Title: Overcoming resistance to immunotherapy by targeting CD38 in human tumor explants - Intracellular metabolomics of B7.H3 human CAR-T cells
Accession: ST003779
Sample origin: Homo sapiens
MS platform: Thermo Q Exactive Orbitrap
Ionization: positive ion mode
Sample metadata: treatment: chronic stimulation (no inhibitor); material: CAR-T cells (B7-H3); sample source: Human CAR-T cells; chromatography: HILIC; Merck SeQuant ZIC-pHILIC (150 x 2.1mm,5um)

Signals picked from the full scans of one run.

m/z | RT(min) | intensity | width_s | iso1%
112.087 | 0.20 | 1.8e7 | 5 | 5
98.071 | 0.20 | 1.3e7 | 5 | 4
73.076 | 0.20 | 1.2e7 | 5 | -
111.092 | 0.20 | 1.2e7 | 5 | -
101.071 | 0.20 | 1.1e7 | 5 | -
87.092 | 0.20 | 9.5e6 | 5 | -
97.076 | 0.20 | 6.8e6 | 5 | -
126.103 | 0.20 | 6.7e6 | 5 | -
140.082 | 0.20 | 6.6e6 | 5 | 6
151.098 | 0.20 | 5.1e6 | 5 | 7
137.082 | 0.20 | 4.9e6 | 5 | -
110.071 | 0.20 | 4.4e6 | 5 | -
154.098 | 0.20 | 4.3e6 | 5 | -
103.087 | 0.20 | 4.1e6 | 5 | -
122.071 | 0.20 | 4.0e6 | 5 | -
115.087 | 0.20 | 3.5e6 | 5 | -
129.102 | 0.20 | 3.4e6 | 5 | -
136.087 | 0.20 | 3.2e6 | 5 | -
113.071 | 0.20 | 3.0e6 | 5 | -
155.093 | 0.20 | 3.0e6 | 5 | -
114.103 | 0.20 | 3.0e6 | 6 | -
126.066 | 0.20 | 2.9e6 | 5 | -
127.087 | 0.20 | 2.8e6 | 5 | -
102.066 | 0.20 | 2.8e6 | 5 | -
153.114 | 0.20 | 2.8e6 | 5 | -
130.098 | 0.20 | 2.7e6 | 5 | -
169.108 | 0.20 | 2.7e6 | 5 | -
128.082 | 0.20 | 2.6e6 | 5 | -
139.098 | 0.20 | 2.6e6 | 5 | -
117.066 | 0.20 | 2.5e6 | 5 | -
179.093 | 0.20 | 2.5e6 | 5 | -
167.093 | 0.20 | 2.4e6 | 5 | -
145.097 | 0.20 | 2.4e6 | 5 | -
170.093 | 0.20 | 2.3e6 | 5 | -
125.082 | 0.20 | 2.2e6 | 5 | -
152.082 | 0.20 | 2.2e6 | 5 | -
156.077 | 0.20 | 2.2e6 | 5 | -
144.113 | 0.20 | 2.2e6 | 5 | -
181.109 | 0.20 | 2.2e6 | 5 | -
138.103 | 0.20 | 2.2e6 | 5 | -
163.098 | 0.20 | 2.2e6 | 5 | -
193.109 | 0.20 | 2.1e6 | 5 | -
116.082 | 0.20 | 2.1e6 | 5 | -
168.113 | 0.20 | 2.1e6 | 5 | -
128.118 | 0.20 | 2.0e6 | 6 | -
150.103 | 0.20 | 2.0e6 | 5 | -
114.066 | 0.20 | 2.0e6 | 5 | -
142.098 | 0.20 | 1.9e6 | 5 | -
85.076 | 0.36 | 3.3e6 | 5 | -
130.159 | 0.38 | 6.4e6 | 40 | -
112.087 | 0.46 | 7.2e6 | 5 | 6
140.082 | 0.46 | 4.1e6 | 5 | 6
137.082 | 0.46 | 3.5e6 | 5 | -
151.098 | 0.46 | 2.6e6 | 5 | -
154.098 | 0.46 | 2.4e6 | 5 | -
126.066 | 0.46 | 2.3e6 | 5 | -
136.087 | 0.46 | 2.0e6 | 5 | -
112.087 | 0.58 | 4.5e6 | 5 | 6
137.082 | 0.58 | 2.2e6 | 5 | -
98.071 | 0.68 | 2.6e6 | 7 | 4
85.076 | 0.82 | 3.3e6 | 5 | -
112.087 | 0.98 | 4.5e6 | 5 | -
98.071 | 0.98 | 4.1e6 | 5 | -
140.082 | 0.98 | 3.0e6 | 5 | 7
137.082 | 0.98 | 2.6e6 | 5 | -
98.072 | 1.22 | 3.3e6 | 10 | 4
137.082 | 1.22 | 2.0e6 | 7 | -
85.076 | 1.36 | 6.8e6 | 6 | 4
103.087 | 1.36 | 2.7e6 | 6 | -
112.087 | 1.44 | 4.9e6 | 5 | 6
137.082 | 1.44 | 2.4e6 | 5 | -
85.076 | 1.56 | 2.7e6 | 9 | -
654.333 | 1.60 | 3.3e6 | 9 | 35
750.543 | 1.60 | 2.5e6 | 15 | -
758.570 | 1.63 | 3.9e6 | 15 | 48
794.606 | 1.63 | 3.7e6 | 15 | 50
724.529 | 1.63 | 2.2e6 | 16 | 45
766.574 | 1.63 | 2.0e6 | 14 | 46
768.590 | 1.63 | 2.0e6 | 15 | 49
792.590 | 1.63 | 1.9e6 | 14 | 57
760.585 | 1.65 | 1.4e7 | 15 | 44
786.601 | 1.65 | 1.1e7 | 14 | 49
810.601 | 1.65 | 6.6e6 | 14 | 53
808.586 | 1.65 | 5.4e6 | 14 | 53
782.570 | 1.65 | 4.1e6 | 15 | 54
784.585 | 1.65 | 3.0e6 | 14 | 45
834.602 | 1.65 | 2.6e6 | 13 | 56
746.606 | 1.65 | 2.3e6 | 15 | 51
836.616 | 1.65 | 2.1e6 | 14 | 49
223.064 | 1.65 | 1.9e6 | 14 | -
703.575 | 1.67 | 5.8e6 | 17 | 41
399.251 | 1.67 | 4.6e6 | 14 | 19
628.183 | 1.67 | 4.3e6 | 13 | 33
732.555 | 1.67 | 3.4e6 | 15 | 45
393.286 | 1.73 | 1.4e7 | 15 | 22
119.086 | 1.73 | 6.4e6 | 7 | -
376.260 | 1.73 | 6.3e6 | 15 | 24
460.270 | 1.73 | 4.3e6 | 10 | 30
112.087 | 1.73 | 3.6e6 | 6 | -
86.097 | 1.75 | 2.2e6 | 36 | -
415.212 | 1.77 | 6.9e7 | 15 | 26
432.239 | 1.77 | 3.1e7 | 16 | 27
327.253 | 1.77 | 3.9e6 | 14 | 22
437.194 | 1.77 | 3.2e6 | 15 | 29
281.139 | 1.77 | 2.9e6 | 16 | 20
536.213 | 1.77 | 2.7e6 | 15 | 29
387.194 | 1.77 | 2.2e6 | 13 | 20
352.161 | 1.77 | 2.1e6 | 13 | 16
315.123 | 1.79 | 1.3e7 | 15 | 18
149.060 | 1.81 | 4.9e7 | 19 | 10
118.065 | 1.81 | 2.8e6 | 20 | 10
332.149 | 1.83 | 1.0e7 | 15 | 21
218.139 | 1.85 | 7.8e6 | 10 | 12
106.014 | 1.85 | 3.8e6 | 10 | -
162.076 | 1.85 | 2.8e6 | 10 | -
337.105 | 1.87 | 3.7e6 | 17 | 23
163.076 | 1.90 | 3.3e6 | 19 | -
180.066 | 1.96 | 3.0e6 | 7 | 9
251.186 | 1.96 | 2.3e6 | 9 | 12
225.196 | 1.98 | 1.7e7 | 12 | 14
211.097 | 1.98 | 2.7e6 | 8 | -
233.079 | 1.98 | 2.2e6 | 8 | -
160.043 | 2.00 | 1.1e7 | 8 | 6
176.071 | 2.00 | 5.6e6 | 8 | 12
357.088 | 2.00 | 5.5e6 | 8 | 20
335.106 | 2.02 | 1.5e7 | 8 | 17
124.087 | 2.02 | 1.2e7 | 5 | 6
245.104 | 2.04 | 8.6e6 | 10 | 12
220.108 | 2.04 | 5.4e6 | 10 | 12
252.098 | 2.04 | 2.7e6 | 13 | 12
274.274 | 2.06 | 1.0e7 | 17 | 17
343.296 | 2.06 | 1.0e7 | 13 | 21
122.072 | 2.06 | 2.6e6 | 10 | -
137.082 | 2.06 | 2.3e6 | 5 | -
85.076 | 2.08 | 5.2e6 | 5 | -
103.087 | 2.08 | 2.0e6 | 5 | -
228.160 | 2.10 | 7.0e7 | 8 | 13
193.061 | 2.10 | 5.2e6 | 8 | 10
226.181 | 2.10 | 4.3e6 | 8 | 13
170.118 | 2.10 | 2.9e6 | 10 | 9
244.191 | 2.10 | 2.8e6 | 7 | 14
344.228 | 2.14 | 2.4e6 | 7 | 17
249.135 | 2.16 | 9.6e7 | 7 | 12
151.051 | 2.16 | 1.2e7 | 8 | 8
230.093 | 2.16 | 5.1e6 | 8 | 9
112.087 | 2.16 | 4.6e6 | 9 | -
98.071 | 2.16 | 4.4e6 | 5 | -
271.117 | 2.16 | 4.3e6 | 7 | 15
232.108 | 2.16 | 4.2e6 | 10 | 12
73.076 | 2.16 | 3.9e6 | 6 | -
326.135 | 2.16 | 3.8e6 | 10 | 20
231.124 | 2.16 | 3.2e6 | 8 | 12
140.082 | 2.16 | 2.3e6 | 6 | -
101.071 | 2.16 | 2.3e6 | 5 | -
207.124 | 2.16 | 2.2e6 | 8 | -
251.176 | 2.16 | 2.1e6 | 8 | -
190.119 | 2.18 | 5.6e6 | 7 | 7
212.101 | 2.18 | 5.1e6 | 6 | -
300.202 | 2.18 | 4.2e6 | 5 | 14
248.103 | 2.18 | 3.4e6 | 10 | 11
190.098 | 2.18 | 3.3e6 | 8 | 13
283.175 | 2.18 | 2.8e6 | 5 | -
151.087 | 2.18 | 2.4e6 | 10 | -
181.061 | 2.18 | 2.1e6 | 7 | -
167.082 | 2.20 | 9.1e7 | 24 | 9
192.160 | 2.20 | 2.5e7 | 8 | 9
247.119 | 2.20 | 9.8e6 | 12 | 13
239.149 | 2.20 | 9.7e6 | 6 | 9
183.077 | 2.20 | 6.9e6 | 9 | 11
197.129 | 2.20 | 4.8e6 | 9 | 11
405.141 | 2.20 | 3.2e6 | 9 | 26
265.130 | 2.20 | 2.6e6 | 10 | 15
256.176 | 2.20 | 2.1e6 | 5 | -
250.119 | 2.21 | 7.0e6 | 13 | 12
325.103 | 2.21 | 6.0e6 | 9 | 15
310.104 | 2.21 | 5.1e6 | 14 | 15
124.063 | 2.21 | 4.7e6 | 14 | 7
287.233 | 2.21 | 3.5e6 | 6 | 21
296.124 | 2.21 | 2.0e6 | 12 | 11
104.107 | 2.23 | 2.6e6 | 50 | -
423.152 | 2.23 | 2.5e6 | 27 | 24
178.098 | 2.27 | 1.1e7 | 12 | 10
239.067 | 2.29 | 4.1e7 | 23 | 11
195.123 | 2.29 | 1.4e7 | 16 | 9
208.108 | 2.29 | 4.7e6 | 20 | 10
270.109 | 2.31 | 2.3e6 | 26 | 10
169.061 | 2.35 | 3.3e6 | 14 | 8
206.093 | 2.39 | 3.1e6 | 21 | 12
114.092 | 2.41 | 6.1e6 | 13 | 7
156.066 | 2.41 | 1.9e6 | 12 | -
238.119 | 2.47 | 3.0e6 | 19 | 9
264.108 | 2.47 | 2.8e6 | 17 | -
267.098 | 2.47 | 2.7e6 | 19 | 14
195.077 | 2.48 | 4.4e6 | 23 | 11
181.026 | 2.52 | 7.5e6 | 12 | 5
222.053 | 2.52 | 1.9e6 | 12 | 7
169.097 | 2.54 | 8.1e6 | 14 | 9
166.098 | 2.56 | 1.7e7 | 5 | -
197.092 | 2.56 | 3.2e6 | 23 | 10
104.071 | 2.58 | 4.3e6 | 31 | 5
125.071 | 2.62 | 1.2e7 | 20 | 6
85.076 | 2.64 | 4.1e6 | 5 | -
170.045 | 2.68 | 1.9e7 | 14 | 8
110.024 | 2.68 | 3.2e6 | 15 | 8
228.048 | 2.68 | 2.6e6 | 16 | 9
155.082 | 2.70 | 2.2e7 | 30 | 8
185.092 | 2.70 | 1.9e7 | 27 | 8
151.097 | 2.70 | 1.0e7 | 14 | 7
188.056 | 2.70 | 8.4e6 | 18 | 9
168.123 | 2.70 | 2.4e6 | 13 | 7
137.071 | 2.70 | 2.3e6 | 36 | -
124.063 | 2.72 | 2.7e7 | 15 | 6
171.077 | 2.72 | 5.2e6 | 15 | 8
85.076 | 2.76 | 8.9e6 | 5 | -
111.056 | 2.81 | 1.2e7 | 12 | 7
188.093 | 2.81 | 7.0e6 | 15 | 9
213.087 | 2.83 | 6.9e6 | 18 | -
206.066 | 2.83 | 2.6e6 | 13 | -
195.077 | 2.91 | 6.2e6 | 14 | 13
157.061 | 2.91 | 3.7e6 | 15 | 6
162.103 | 2.91 | 2.3e6 | 20 | 13
166.098 | 2.93 | 3.2e8 | 28 | 9
149.071 | 2.93 | 3.8e7 | 47 | 8
190.098 | 2.93 | 2.2e7 | 23 | 10
202.181 | 2.93 | 2.3e6 | 25 | 14
186.076 | 2.95 | 5.1e6 | 36 | 11
158.118 | 2.95 | 4.7e6 | 15 | 9
182.093 | 2.95 | 3.8e6 | 23 | 10
128.052 | 2.95 | 3.6e6 | 9 | -
164.082 | 2.95 | 3.1e6 | 36 | -
102.055 | 2.97 | 2.1e7 | 11 | 5
83.061 | 2.97 | 4.7e6 | 11 | 6
167.095 | 2.97 | 3.3e6 | 46 | 10
166.105 | 2.97 | 2.3e6 | 44 | -
166.104 | 2.97 | 2.1e6 | 43 | -
227.067 | 2.97 | 1.9e6 | 18 | -
74.060 | 2.99 | 3.0e6 | 11 | -
243.098 | 3.05 | 6.7e7 | 15 | 11
134.081 | 3.05 | 6.1e7 | 15 | 7
123.055 | 3.05 | 2.4e7 | 10 | 6
124.087 | 3.05 | 1.4e7 | 8 | 6
83.061 | 3.05 | 4.4e6 | 24 | -
120.066 | 3.07 | 8.5e6 | 6 | -
141.066 | 3.07 | 5.9e6 | 6 | -
201.087 | 3.07 | 2.5e6 | 21 | 8
246.170 | 3.11 | 6.0e6 | 22 | 17
112.087 | 3.13 | 1.4e7 | 5 | -
73.076 | 3.13 | 8.1e6 | 5 | -
140.082 | 3.13 | 7.8e6 | 5 | 6
98.071 | 3.13 | 6.2e6 | 5 | -
137.082 | 3.13 | 6.1e6 | 5 | -
101.071 | 3.13 | 6.0e6 | 5 | -
154.098 | 3.13 | 5.3e6 | 5 | -
110.072 | 3.13 | 4.6e6 | 5 | -
122.071 | 3.13 | 4.6e6 | 5 | -
136.087 | 3.13 | 4.4e6 | 21 | 10
97.076 | 3.13 | 4.1e6 | 5 | -
151.098 | 3.13 | 3.9e6 | 5 | -
170.093 | 3.13 | 3.4e6 | 5 | -
117.066 | 3.13 | 3.2e6 | 5 | -
156.077 | 3.13 | 3.2e6 | 5 | -
126.066 | 3.13 | 3.1e6 | 5 | -
115.087 | 3.13 | 3.0e6 | 8 | -
128.082 | 3.13 | 3.0e6 | 5 | -
179.093 | 3.13 | 2.9e6 | 5 | -
152.082 | 3.13 | 2.9e6 | 20 | -
193.109 | 3.13 | 2.8e6 | 5 | -
169.109 | 3.13 | 2.4e6 | 7 | -
139.098 | 3.13 | 2.4e6 | 5 | -
126.103 | 3.13 | 2.4e6 | 5 | -
168.113 | 3.13 | 2.4e6 | 5 | -
181.109 | 3.13 | 2.3e6 | 5 | -
145.097 | 3.13 | 2.3e6 | 5 | -
114.066 | 3.13 | 2.2e6 | 5 | -
111.092 | 3.13 | 2.0e6 | 5 | -
144.113 | 3.13 | 1.9e6 | 5 | -
90.055 | 3.15 | 4.3e6 | 13 | 4
141.066 | 3.16 | 1.0e7 | 9 | 6
120.066 | 3.18 | 1.7e7 | 14 | 5
192.087 | 3.20 | 6.1e7 | 12 | 8
200.056 | 3.20 | 8.2e6 | 19 | 10
188.080 | 3.20 | 8.0e6 | 26 | -
113.071 | 3.22 | 5.4e6 | 6 | -
216.051 | 3.22 | 3.3e6 | 10 | 11
85.076 | 3.22 | 2.6e6 | 6 | -
168.066 | 3.22 | 2.1e6 | 12 | 8
156.066 | 3.22 | 2.1e6 | 17 | -
184.108 | 3.28 | 5.0e6 | 15 | 9
113.071 | 3.30 | 7.6e6 | 8 | 6
172.061 | 3.30 | 2.3e6 | 10 | 9
232.082 | 3.32 | 1.5e7 | 15 | 10
187.072 | 3.32 | 8.7e6 | 18 | 7
140.071 | 3.32 | 4.7e6 | 12 | 8
288.119 | 3.34 | 6.3e6 | 19 | -
124.087 | 3.42 | 1.4e7 | 5 | 6
85.076 | 3.42 | 4.0e6 | 4 | -
98.071 | 3.42 | 2.9e6 | 5 | -
103.087 | 3.42 | 2.6e6 | 4 | -
301.103 | 3.42 | 2.0e6 | 35 | -
326.126 | 3.46 | 2.4e6 | 11 | 11
207.124 | 3.48 | 2.1e6 | 29 | -
83.061 | 3.50 | 4.2e6 | 28 | -
205.082 | 3.51 | 2.0e6 | 38 | -
185.092 | 3.53 | 2.9e7 | 34 | -
222.098 | 3.53 | 5.9e6 | 15 | 8
144.066 | 3.53 | 1.9e6 | 13 | -
169.061 | 3.57 | 1.4e7 | 13 | 7
186.096 | 3.59 | 2.6e6 | 21 | -
202.071 | 3.61 | 8.3e6 | 15 | 8
184.061 | 3.61 | 4.8e6 | 14 | 9
200.056 | 3.63 | 1.1e7 | 12 | 9
245.066 | 3.63 | 3.5e6 | 13 | 12
187.060 | 3.63 | 3.1e6 | 13 | 9
113.071 | 3.67 | 4.3e7 | 13 | 6
95.061 | 3.69 | 3.3e6 | 14 | 5
232.155 | 3.69 | 2.1e6 | 22 | 12
145.072 | 3.69 | 2.0e6 | 14 | -
127.087 | 3.71 | 3.5e7 | 25 | 7
171.077 | 3.71 | 1.5e7 | 16 | 8
199.081 | 3.71 | 4.4e6 | 14 | 5
170.081 | 3.71 | 3.3e6 | 16 | 11
124.087 | 3.73 | 1.8e7 | 5 | 7
213.087 | 3.73 | 7.0e6 | 33 | -
235.069 | 3.73 | 2.9e6 | 15 | 10
195.077 | 3.75 | 5.1e6 | 19 | 10
153.066 | 3.75 | 2.2e6 | 21 | 7
85.076 | 3.77 | 3.9e6 | 6 | -
131.034 | 3.77 | 3.4e6 | 13 | 7
101.071 | 3.77 | 2.5e6 | 42 | -
143.082 | 3.81 | 1.2e7 | 15 | 6
150.076 | 3.83 | 1.0e7 | 30 | 6
216.087 | 3.83 | 2.1e6 | 19 | 13
85.076 | 3.88 | 3.9e6 | 5 | -
120.066 | 3.92 | 4.3e6 | 7 | -
215.067 | 3.94 | 2.5e6 | 26 | 9
150.113 | 3.94 | 2.2e6 | 12 | 6
148.061 | 3.96 | 2.1e6 | 8 | -
85.076 | 3.98 | 3.5e6 | 5 | -
112.087 | 4.00 | 4.7e6 | 5 | -
110.072 | 4.00 | 2.5e6 | 5 | -
137.082 | 4.00 | 2.0e6 | 5 | -
196.061 | 4.02 | 1.9e6 | 22 | -
226.119 | 4.02 | 1.9e6 | 34 | 15
217.082 | 4.04 | 2.2e6 | 16 | 10
172.061 | 4.06 | 9.3e6 | 36 | -
215.103 | 4.06 | 7.1e6 | 20 | 9
180.078 | 4.06 | 4.7e6 | 14 | -
83.061 | 4.06 | 3.7e6 | 14 | -
232.082 | 4.12 | 5.0e6 | 15 | 12
252.108 | 4.12 | 4.8e6 | 17 | -
258.080 | 4.12 | 4.6e6 | 31 | 12
279.059 | 4.12 | 4.0e6 | 32 | 14
230.066 | 4.12 | 2.4e6 | 15 | 13
180.087 | 4.17 | 6.4e8 | 37 | 7
257.077 | 4.17 | 3.9e7 | 32 | -
162.076 | 4.17 | 9.8e6 | 19 | -
120.066 | 4.17 | 8.6e6 | 23 | -
206.083 | 4.17 | 2.7e6 | 35 | 12
130.050 | 4.19 | 3.1e6 | 5 | -
74.060 | 4.19 | 3.0e6 | 13 | 5
98.071 | 4.21 | 2.7e6 | 6 | -
73.076 | 4.21 | 2.6e6 | 6 | -
180.080 | 4.23 | 4.3e6 | 28 | -
368.136 | 4.25 | 9.3e6 | 15 | 15
284.061 | 4.25 | 6.5e6 | 32 | -
367.152 | 4.25 | 2.8e6 | 22 | -
367.140 | 4.25 | 2.2e6 | 15 | -
180.098 | 4.25 | 2.2e6 | 27 | -
182.091 | 4.27 | 6.5e6 | 36 | -
180.094 | 4.27 | 3.2e6 | 35 | -
302.071 | 4.27 | 2.6e6 | 14 | -
472.110 | 4.27 | 2.6e6 | 14 | 24
386.147 | 4.27 | 2.6e6 | 12 | 15
181.084 | 4.27 | 2.4e6 | 35 | -
157.097 | 4.29 | 1.5e7 | 25 | 9
130.050 | 4.29 | 8.3e6 | 13 | 6
180.095 | 4.31 | 4.7e6 | 32 | -
112.087 | 4.31 | 3.5e6 | 6 | 6
137.082 | 4.31 | 2.0e6 | 5 | -
125.071 | 4.35 | 6.4e6 | 9 | 7
112.039 | 4.35 | 4.9e6 | 7 | -
83.061 | 4.37 | 3.8e6 | 24 | -
124.087 | 4.39 | 1.2e7 | 3 | 7
186.076 | 4.39 | 2.4e6 | 13 | 11
125.071 | 4.41 | 7.3e6 | 12 | 6
85.076 | 4.41 | 7.2e6 | 3 | -
112.040 | 4.41 | 6.4e6 | 10 | 7
155.082 | 4.41 | 4.0e6 | 16 | 8
180.080 | 4.41 | 3.1e6 | 10 | -
103.087 | 4.41 | 2.2e6 | 5 | -
143.082 | 4.42 | 7.2e7 | 17 | 7
136.062 | 4.42 | 9.6e6 | 15 | 6
117.085 | 4.46 | 8.2e6 | 5 | -
298.104 | 4.50 | 5.2e6 | 43 | 17
297.108 | 4.50 | 2.4e6 | 31 | -
210.134 | 4.52 | 1.5e7 | 17 | 8
218.139 | 4.54 | 3.1e7 | 22 | 11
214.071 | 4.56 | 5.3e6 | 19 | 10
164.119 | 4.56 | 2.0e6 | 10 | 11
204.087 | 4.58 | 8.8e6 | 17 | -
